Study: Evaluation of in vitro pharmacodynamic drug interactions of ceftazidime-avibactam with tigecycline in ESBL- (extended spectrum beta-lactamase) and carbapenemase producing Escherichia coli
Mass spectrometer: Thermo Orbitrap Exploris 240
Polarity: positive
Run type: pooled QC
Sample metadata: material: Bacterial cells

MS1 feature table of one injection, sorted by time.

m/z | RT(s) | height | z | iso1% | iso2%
263.1643 | 284 | 7.0e5 | - | - | -
614.2708 | 284 | 6.5e5 | - | - | -
171.1028 | 284 | 5.7e5 | - | - | -
288.1483 | 285 | 2.3e6 | - | - | -
229.1483 | 285 | 1.9e6 | - | - | -
600.3227 | 285 | 1.1e6 | - | - | -
120.0772 | 285 | 9.7e5 | - | - | -
264.1359 | 286 | 6.9e6 | - | - | -
285.1205 | 286 | 3.2e6 | 1 | 23 | -
251.1363 | 286 | 1.3e6 | - | - | -
542.3537 | 286 | 1.1e6 | - | - | -
302.0976 | 286 | 6.7e5 | - | - | -
203.1388 | 286 | 6.1e5 | - | - | -
121.0776 | 286 | 5.4e5 | - | - | -
305.3027 | 286 | 5.2e5 | - | - | -
149.0594 | 287 | 6.8e6 | - | - | -
103.0540 | 287 | 4.8e6 | - | - | -
491.2856 | 287 | 4.2e6 | 1 | 32 | -
192.1017 | 287 | 3.2e6 | - | - | -
576.3379 | 287 | 2.3e6 | - | - | -
65.7851 | 287 | 2.3e6 | - | - | -
178.0860 | 287 | 1.1e6 | - | - | -
612.3050 | 287 | 1.0e6 | - | - | -
468.2806 | 287 | 9.4e5 | - | - | -
547.2518 | 287 | 8.9e5 | - | - | -
352.1628 | 287 | 7.6e5 | - | - | -
65.7845 | 287 | 7.4e5 | - | - | -
118.0649 | 287 | 7.3e5 | - | - | -
513.2675 | 287 | 6.3e5 | - | - | -
346.2333 | 287 | 6.0e5 | - | - | -
131.0489 | 288 | 3.8e6 | - | - | -
126.1007 | 288 | 2.5e6 | - | - | -
190.0859 | 288 | 1.8e6 | - | - | -
229.1619 | 288 | 1.1e6 | - | - | -
315.2102 | 288 | 7.4e5 | - | - | -
581.3362 | 288 | 6.3e5 | - | - | -
355.2334 | 288 | 6.2e5 | - | - | -
525.2699 | 289 | 5.6e6 | 1 | 38 | 9
537.2545 | 289 | 2.4e6 | 1 | 33 | -
268.1326 | 289 | 1.3e6 | - | - | -
107.0489 | 289 | 1.2e6 | - | - | -
481.2649 | 289 | 1.2e6 | - | - | -
120.0777 | 289 | 1.1e6 | - | - | -
301.0944 | 290 | 3.6e6 | - | - | -
610.3545 | 290 | 3.0e6 | 1 | 33 | -
263.0798 | 290 | 2.3e6 | - | - | -
166.0565 | 290 | 1.6e6 | - | - | -
105.0697 | 290 | 1.0e6 | - | - | -
166.0937 | 290 | 9.9e5 | - | - | -
152.0564 | 290 | 7.2e5 | - | - | -
217.1333 | 290 | 6.3e5 | - | - | -
588.2892 | 290 | 6.2e5 | - | - | -
632.3360 | 290 | 5.6e5 | - | - | -
305.1733 | 291 | 3.0e6 | 1 | 14 | -
263.1532 | 291 | 2.0e6 | - | - | -
228.4165 | 291 | 1.5e6 | - | - | -
132.0807 | 291 | 1.2e6 | - | - | -
634.3067 | 291 | 9.8e5 | - | - | -
122.0962 | 291 | 9.6e5 | - | - | -
130.0860 | 291 | 7.2e5 | - | - | -
516.3383 | 292 | 2.6e6 | 1 | 26 | -
133.0987 | 292 | 1.6e6 | - | - | -
263.1988 | 292 | 1.2e6 | - | - | -
263.1184 | 292 | 8.7e5 | - | - | -
263.1615 | 292 | 8.6e5 | - | - | -
129.1020 | 292 | 5.7e5 | - | - | -
285.0631 | 292 | 5.4e5 | - | - | -
247.1073 | 293 | 5.9e6 | 1 | 18 | -
132.0981 | 293 | 3.3e6 | - | - | -
214.0859 | 293 | 1.6e6 | - | - | -
158.0962 | 293 | 1.5e6 | - | - | -
509.2384 | 293 | 1.3e6 | - | - | -
245.1281 | 293 | 8.5e5 | - | - | -
267.1101 | 293 | 7.2e5 | - | - | -
670.3435 | 293 | 5.9e5 | - | - | -
409.2154 | 293 | 5.6e5 | - | - | -
550.3224 | 294 | 5.3e6 | 1 | 34 | 9
132.0982 | 294 | 4.3e6 | - | - | -
648.3102 | 294 | 1.0e6 | - | - | -
608.3642 | 294 | 5.9e5 | - | - | -
471.2440 | 294 | 5.6e5 | - | - | -
408.2123 | 295 | 2.8e6 | - | - | -
310.1731 | 295 | 1.3e6 | - | - | -
489.2546 | 295 | 5.4e5 | - | - | -
256.2316 | 295 | 5.2e5 | - | - | -
288.1913 | 296 | 4.8e6 | 1 | 18 | -
503.2703 | 296 | 2.7e6 | 1 | 24 | -
326.1471 | 296 | 2.7e6 | 1 | 15 | -
440.2133 | 296 | 9.1e5 | - | - | -
373.2553 | 296 | 7.0e5 | - | - | -
64.0444 | 296 | 6.5e5 | - | - | -
235.1519 | 296 | 5.9e5 | - | - | -
257.1737 | 297 | 4.8e6 | 1 | 12 | -
197.1282 | 297 | 1.8e6 | - | - | -
132.1069 | 297 | 1.7e6 | - | - | -
626.3971 | 297 | 1.4e6 | 1 | 31 | -
132.1216 | 297 | 1.2e6 | - | - | -
143.1176 | 297 | 9.9e5 | - | - | -
334.1755 | 298 | 2.3e6 | - | - | -
132.0808 | 298 | 2.0e6 | - | - | -
291.1334 | 298 | 1.4e6 | - | - | -
228.4187 | 298 | 1.1e6 | - | - | -
371.2648 | 298 | 9.2e5 | - | - | -
471.2917 | 298 | 8.8e5 | - | - | -
409.1841 | 299 | 2.0e6 | - | - | -
642.3478 | 299 | 7.8e5 | 1 | 49 | -
408.1870 | 299 | 7.7e5 | - | - | -
374.1471 | 299 | 7.5e5 | - | - | -
636.3591 | 299 | 6.3e5 | - | - | -
286.2119 | 299 | 5.3e5 | - | - | -
133.0986 | 300 | 2.9e6 | - | - | -
447.2020 | 300 | 1.6e6 | - | - | -
367.1048 | 300 | 8.5e5 | - | - | -
330.2017 | 300 | 7.7e5 | - | - | -
143.1176 | 300 | 7.6e5 | - | - | -
557.2958 | 300 | 7.5e5 | - | - | -
563.3541 | 300 | 6.9e5 | - | - | -
213.0768 | 300 | 5.7e5 | - | - | -
234.1485 | 301 | 2.9e6 | - | - | -
492.2120 | 301 | 2.2e6 | 1 | 25 | -
171.1125 | 301 | 1.2e6 | - | - | -
293.1604 | 301 | 8.2e5 | - | - | -
554.3174 | 301 | 7.1e5 | - | - | -
351.1311 | 301 | 6.2e5 | - | - | -
186.1122 | 301 | 5.4e5 | - | - | -
418.1729 | 301 | 5.2e5 | - | - | -
200.1642 | 302 | 3.1e6 | - | - | -
380.2174 | 302 | 3.0e6 | 1 | 27 | -
132.1226 | 302 | 2.3e6 | - | - | -
336.1914 | 302 | 2.1e6 | 1 | 23 | -
591.2802 | 302 | 1.4e6 | 1 | 36 | -
87.0933 | 302 | 1.2e6 | - | - | -
63.5406 | 302 | 7.1e5 | - | - | -
132.1104 | 302 | 6.6e5 | - | - | -
335.1790 | 302 | 5.7e5 | - | - | -
255.1581 | 303 | 4.8e6 | 1 | 13 | -
633.3590 | 303 | 3.0e6 | 1 | 30 | -
195.1125 | 303 | 2.6e6 | 1 | 14 | -
598.3222 | 303 | 1.3e6 | 1 | 38 | -
281.0983 | 303 | 9.3e5 | - | - | -
564.3381 | 303 | 8.8e5 | - | - | -
72.0806 | 304 | 2.9e6 | - | - | -
580.3330 | 304 | 2.0e6 | - | - | -
160.1078 | 304 | 1.3e6 | - | - | -
393.2103 | 304 | 8.8e5 | - | - | -
254.1708 | 305 | 2.3e6 | - | - | -
624.3813 | 305 | 2.2e6 | 1 | 38 | -
158.1173 | 305 | 2.1e6 | - | - | -
230.1859 | 305 | 1.5e6 | - | - | -
599.3750 | 305 | 9.8e5 | - | - | -
725.3384 | 305 | 9.8e5 | 1 | 51 | -
582.2947 | 305 | 8.2e5 | - | - | -
254.1745 | 305 | 7.2e5 | - | - | -
254.1050 | 305 | 6.9e5 | - | - | -
622.3432 | 305 | 5.9e5 | - | - | -
673.3901 | 305 | 5.2e5 | - | - | -
133.0986 | 306 | 1.7e6 | - | - | -
86.0997 | 306 | 6.5e5 | - | - | -
414.2342 | 306 | 5.6e5 | - | - | -
390.1688 | 307 | 1.6e6 | 1 | 25 | -
132.0653 | 307 | 1.6e6 | - | - | -
371.2394 | 308 | 3.2e6 | 1 | 14 | -
74.0598 | 308 | 2.9e6 | - | - | -
302.2069 | 308 | 2.1e6 | 1 | 16 | -
372.1760 | 308 | 1.6e6 | 1 | 19 | -
69.0697 | 308 | 1.4e6 | - | - | -
428.2496 | 309 | 1.8e6 | 1 | 18 | -
397.2552 | 309 | 1.1e6 | 1 | 31 | -
262.1381 | 309 | 7.3e5 | - | - | -
84.0805 | 309 | 7.1e5 | - | - | -
322.1756 | 309 | 7.1e5 | 1 | 25 | -
440.2496 | 310 | 1.3e6 | - | - | -
117.1020 | 310 | 6.4e5 | - | - | -
458.2280 | 311 | 7.9e5 | - | - | -
254.1538 | 311 | 7.6e5 | - | - | -
299.2324 | 311 | 7.6e5 | - | - | -
646.3908 | 312 | 1.4e6 | 1 | 39 | -
265.1114 | 312 | 1.1e6 | - | - | -
240.1452 | 313 | 2.7e6 | 1 | 11 | -
90.0548 | 313 | 2.7e6 | - | - | -
259.1437 | 313 | 1.8e6 | - | - | -
635.3751 | 313 | 1.2e6 | 1 | 40 | -
181.0969 | 313 | 1.0e6 | - | - | -
120.0653 | 313 | 9.4e5 | - | - | -
321.1552 | 313 | 8.4e5 | - | - | -
708.4274 | 313 | 7.4e5 | 1 | 55 | -
497.2709 | 313 | 6.0e5 | - | - | -
593.3645 | 314 | 3.2e6 | 1 | 40 | -
686.4219 | 314 | 2.3e6 | 1 | 42 | 11
277.1674 | 314 | 1.1e6 | - | - | -
579.2983 | 314 | 6.8e5 | - | - | -
595.3260 | 315 | 5.3e6 | 1 | 31 | -
276.1622 | 315 | 1.1e6 | - | - | -
625.3362 | 315 | 9.6e5 | 1 | 39 | -
649.3905 | 315 | 9.4e5 | 1 | 42 | -
360.2124 | 316 | 6.6e6 | 1 | 17 | -
358.1192 | 316 | 3.3e6 | 1 | 16 | 10
69.0697 | 316 | 2.9e6 | - | - | -
245.1315 | 316 | 1.9e6 | 1 | 12 | -
342.1452 | 316 | 1.8e6 | 1 | 14 | -
525.3022 | 316 | 1.8e6 | 1 | 26 | -
548.3103 | 316 | 1.3e6 | 1 | 23 | -
534.2946 | 316 | 1.1e6 | 1 | 34 | -
256.0965 | 316 | 9.3e5 | - | - | -
639.3193 | 316 | 8.3e5 | 1 | 34 | -
433.2415 | 316 | 7.5e5 | 1 | 30 | -
277.0847 | 316 | 6.9e5 | - | - | -
664.4012 | 316 | 6.9e5 | - | - | -
398.1681 | 316 | 6.3e5 | - | - | -
545.3107 | 316 | 5.6e5 | - | - | -
139.1188 | 317 | 4.2e6 | - | - | -
481.2649 | 317 | 3.3e6 | 1 | 30 | -
217.1367 | 317 | 2.6e6 | 1 | 11 | -
547.3262 | 317 | 1.3e6 | 1 | 31 | -
84.0806 | 317 | 1.1e6 | - | - | -
637.3575 | 317 | 9.5e5 | 1 | 43 | -
588.3590 | 317 | 6.4e5 | - | - | -
366.2019 | 318 | 1.1e6 | - | - | -
458.2060 | 318 | 6.2e5 | - | - | -
118.0860 | 319 | 6.7e6 | - | - | -
218.1515 | 319 | 6.7e5 | - | - | -
449.2154 | 320 | 2.0e6 | 1 | 19 | -
412.1838 | 320 | 8.9e5 | - | - | -
513.2810 | 320 | 6.5e5 | - | - | -
316.1861 | 320 | 5.3e5 | - | - | -
562.2894 | 320 | 5.3e5 | - | - | -
72.0806 | 320 | 6.9e6 | 1 | 5 | -
69.0697 | 320 | 4.8e6 | - | - | -
382.2444 | 320 | 3.5e6 | 1 | 19 | -
144.1016 | 320 | 1.7e6 | - | - | -
227.1387 | 320 | 1.3e6 | - | - | -
356.2174 | 320 | 8.8e5 | - | - | -
625.3907 | 320 | 7.9e5 | 1 | 26 | -
424.2072 | 321 | 1.4e6 | - | - | -
293.1127 | 321 | 1.1e6 | - | - | -
171.1489 | 321 | 1.0e6 | - | - | -
139.1188 | 322 | 6.1e6 | - | - | -
534.3491 | 322 | 5.6e6 | 1 | 32 | 6
86.0981 | 322 | 1.0e6 | - | - | -
610.3069 | 322 | 7.3e5 | - | - | -
86.0991 | 322 | 7.1e5 | - | - | -
213.1231 | 323 | 3.0e6 | 1 | 11 | -
429.2702 | 323 | 2.2e6 | - | - | -
86.0852 | 323 | 7.4e5 | - | - | -
257.1857 | 323 | 5.3e5 | - | - | -
211.1439 | 325 | 5.2e6 | 1 | 13 | -
638.4224 | 325 | 2.9e6 | 1 | 38 | -
115.0864 | 325 | 1.9e6 | - | - | -
601.3909 | 325 | 1.2e6 | 1 | 38 | -
618.3232 | 325 | 6.1e5 | 1 | 33 | -
580.3331 | 325 | 5.9e5 | - | - | -
546.3488 | 326 | 3.4e6 | 1 | 32 | -
173.1282 | 326 | 3.3e6 | 1 | 12 | -
209.1030 | 326 | 2.9e6 | - | - | -
178.0860 | 326 | 2.9e6 | - | - | -
132.1059 | 326 | 2.4e6 | - | - | -
229.1674 | 326 | 1.5e6 | - | - | -
300.1914 | 326 | 1.4e6 | - | - | -
577.3368 | 326 | 1.4e6 | 1 | 34 | -
257.1605 | 326 | 8.8e5 | - | - | -
60.0433 | 326 | 5.6e5 | - | - | -
673.3520 | 327 | 3.0e6 | 1 | 29 | 17
629.3856 | 327 | 2.0e6 | 1 | 32 | -
197.1282 | 327 | 1.3e6 | - | - | -
182.0921 | 327 | 1.2e6 | - | - | -
350.1473 | 327 | 9.4e5 | - | - | -
114.0911 | 327 | 5.4e5 | - | - | -
657.3781 | 328 | 6.9e6 | 1 | 28 | 6
479.2970 | 328 | 5.8e6 | 1 | 31 | 6
92.1101 | 328 | 4.0e6 | - | - | -
453.2104 | 328 | 3.0e6 | 1 | 20 | -
437.2365 | 328 | 1.4e6 | 1 | 20 | -
691.4220 | 328 | 1.2e6 | - | - | -
421.1599 | 328 | 9.3e5 | 1 | 35 | -
228.4182 | 328 | 8.3e5 | - | - | -
587.3751 | 328 | 6.2e5 | 1 | 32 | -
603.3702 | 328 | 6.0e5 | 1 | 44 | -
116.0816 | 329 | 2.6e6 | - | - | -
566.3210 | 329 | 1.6e6 | 1 | 37 | -
319.1988 | 329 | 1.1e6 | - | - | -
667.3680 | 329 | 9.9e5 | 1 | 37 | -
440.2498 | 329 | 7.8e5 | - | - | -
570.3235 | 329 | 6.7e5 | - | - | -
297.1553 | 329 | 6.6e5 | - | - | -
677.4067 | 330 | 1.6e6 | 1 | 32 | -
156.0419 | 330 | 1.6e6 | - | - | -
384.1583 | 330 | 1.4e6 | 1 | 27 | -
634.3433 | 330 | 1.3e6 | 1 | 49 | -
612.3586 | 330 | 1.1e6 | - | - | -
132.0815 | 330 | 9.8e5 | - | - | -
457.2632 | 330 | 7.5e5 | - | - | -
537.3387 | 330 | 6.7e5 | - | - | -
86.0856 | 330 | 6.5e5 | - | - | -
228.1615 | 330 | 6.1e5 | - | - | -
430.2736 | 330 | 5.8e5 | - | - | -
164.0704 | 331 | 4.2e6 | 1 | 13 | -
132.1229 | 331 | 8.6e5 | - | - | -
574.3436 | 331 | 6.3e5 | 1 | 35 | -
233.1605 | 332 | 3.7e6 | 1 | 9 | -
221.0918 | 332 | 8.7e5 | - | - | -
226.1474 | 332 | 8.1e5 | - | - | -
640.4016 | 333 | 8.9e5 | - | - | -
209.1282 | 334 | 6.1e6 | 1 | 11 | -
394.1967 | 334 | 1.6e6 | 1 | 19 | -
575.3210 | 334 | 1.4e6 | 1 | 33 | -
511.2504 | 334 | 9.1e5 | - | - | -
373.1601 | 334 | 8.9e5 | - | - | -
588.3017 | 334 | 8.2e5 | 1 | 38 | -
159.0762 | 334 | 7.7e5 | - | - | -
490.1848 | 334 | 6.9e5 | - | - | -
585.3594 | 334 | 6.8e5 | 1 | 40 | -
279.1699 | 334 | 5.7e5 | - | - | -
467.2607 | 334 | 5.4e5 | - | - | -
603.3490 | 334 | 5.3e5 | 1 | 32 | -
118.0828 | 334 | 5.2e5 | - | - | -
227.1518 | 335 | 1.4e6 | - | - | -
343.2335 | 335 | 1.1e6 | - | - | -
669.3592 | 335 | 9.1e5 | 1 | 49 | -
322.1757 | 335 | 8.0e5 | - | - | -
444.2123 | 336 | 5.4e6 | 1 | 25 | 3
212.1391 | 336 | 1.5e6 | - | - | -
90.0548 | 339 | 1.9e6 | - | - | -
596.3391 | 339 | 1.8e6 | 1 | 35 | -
182.0809 | 339 | 9.5e5 | - | - | -
589.3221 | 339 | 8.7e5 | - | - | -
521.2596 | 339 | 6.7e5 | 1 | 37 | -
296.1622 | 339 | 5.8e5 | - | - | -
417.2127 | 339 | 5.8e5 | - | - | -
644.3310 | 340 | 8.6e5 | - | - | -
344.1924 | 340 | 8.3e5 | - | - | -
408.2123 | 341 | 7.2e5 | 1 | 32 | -
378.2019 | 342 | 2.9e6 | 1 | 24 | -
452.2498 | 344 | 2.9e6 | 1 | 23 | -
358.1605 | 344 | 1.2e6 | 1 | 17 | -
255.1582 | 344 | 9.0e5 | - | - | -
227.1023 | 344 | 4.1e6 | 1 | 11 | -
488.3184 | 344 | 2.0e6 | 1 | 21 | -
454.2654 | 344 | 8.1e5 | 1 | 27 | -
215.1489 | 345 | 8.4e5 | - | - | -
432.3005 | 346 | 6.5e5 | - | - | -
377.1849 | 347 | 1.0e6 | - | - | -
200.1642 | 347 | 5.3e5 | - | - | -
314.2182 | 348 | 4.3e6 | 1 | 15 | -
257.1467 | 348 | 9.7e5 | - | - | -
140.0680 | 348 | 6.2e5 | - | - | -
215.1225 | 348 | 6.2e5 | - | - | -
354.1995 | 348 | 5.6e5 | - | - | -
431.2971 | 349 | 2.5e6 | - | - | -
72.0806 | 349 | 2.2e6 | - | - | -
118.0890 | 349 | 1.4e6 | - | - | -
577.2971 | 349 | 1.2e6 | 1 | 45 | -
216.1357 | 350 | 6.8e6 | - | - | -
592.3329 | 350 | 8.5e5 | 1 | 32 | -
228.4163 | 350 | 7.8e5 | - | - | -
320.1633 | 350 | 6.9e5 | - | - | -
70.0637 | 351 | 4.7e6 | 1 | 13 | -
237.1233 | 351 | 4.1e6 | 1 | 16 | -
329.1491 | 351 | 1.4e6 | 1 | 19 | -
340.1838 | 351 | 9.6e5 | - | - | -
329.1340 | 351 | 9.5e5 | - | - | -
218.1462 | 351 | 6.1e5 | - | - | -
397.2552 | 351 | 5.4e5 | - | - | -
146.1173 | 352 | 3.1e6 | - | - | -
441.2338 | 352 | 2.0e6 | 1 | 21 | -
356.1577 | 352 | 1.8e6 | 1 | 23 | -
253.0945 | 352 | 5.4e5 | - | - | -
141.0656 | 353 | 2.3e6 | 1 | 7 | -
169.1333 | 353 | 1.5e6 | 1 | 14 | -
215.0540 | 353 | 6.4e5 | - | - | -
215.1554 | 353 | 5.4e5 | - | - | -
374.2281 | 354 | 4.7e6 | 1 | 16 | -
215.1471 | 354 | 3.8e6 | - | - | -
588.3593 | 354 | 1.7e6 | 1 | 32 | -
447.2233 | 354 | 1.0e6 | 1 | 22 | -
502.3230 | 355 | 1.3e6 | 1 | 24 | -
348.2025 | 355 | 1.3e6 | 1 | 17 | -
603.3702 | 355 | 1.1e6 | - | - | -
512.2708 | 355 | 6.8e5 | - | - | -
104.0526 | 356 | 3.9e6 | - | - | -
500.3072 | 356 | 2.2e6 | 1 | 28 | -
574.3436 | 356 | 1.7e6 | 1 | 30 | -
288.1913 | 356 | 1.5e6 | - | - | -
182.0810 | 356 | 1.3e6 | - | - | -
215.1254 | 356 | 1.0e6 | - | - | -
611.3750 | 356 | 1.0e6 | 1 | 46 | -
435.1999 | 356 | 6.9e5 | - | - | -
324.1316 | 356 | 6.7e5 | - | - | -
500.2233 | 356 | 6.2e5 | - | - | -
495.2807 | 356 | 2.4e6 | 1 | 29 | -
76.0755 | 356 | 1.6e6 | - | - | -
429.2703 | 356 | 1.5e6 | 1 | 24 | -
302.1495 | 356 | 1.5e6 | 1 | 19 | -
566.3172 | 356 | 1.5e6 | 1 | 31 | -
136.0755 | 356 | 1.0e6 | - | - | -
144.1017 | 356 | 9.8e5 | - | - | -
273.1554 | 356 | 8.5e5 | - | - | -
617.3854 | 356 | 8.4e5 | 1 | 36 | -
559.3439 | 356 | 8.0e5 | - | - | -
427.2546 | 356 | 6.3e5 | - | - | -
217.0969 | 356 | 5.5e5 | - | - | -
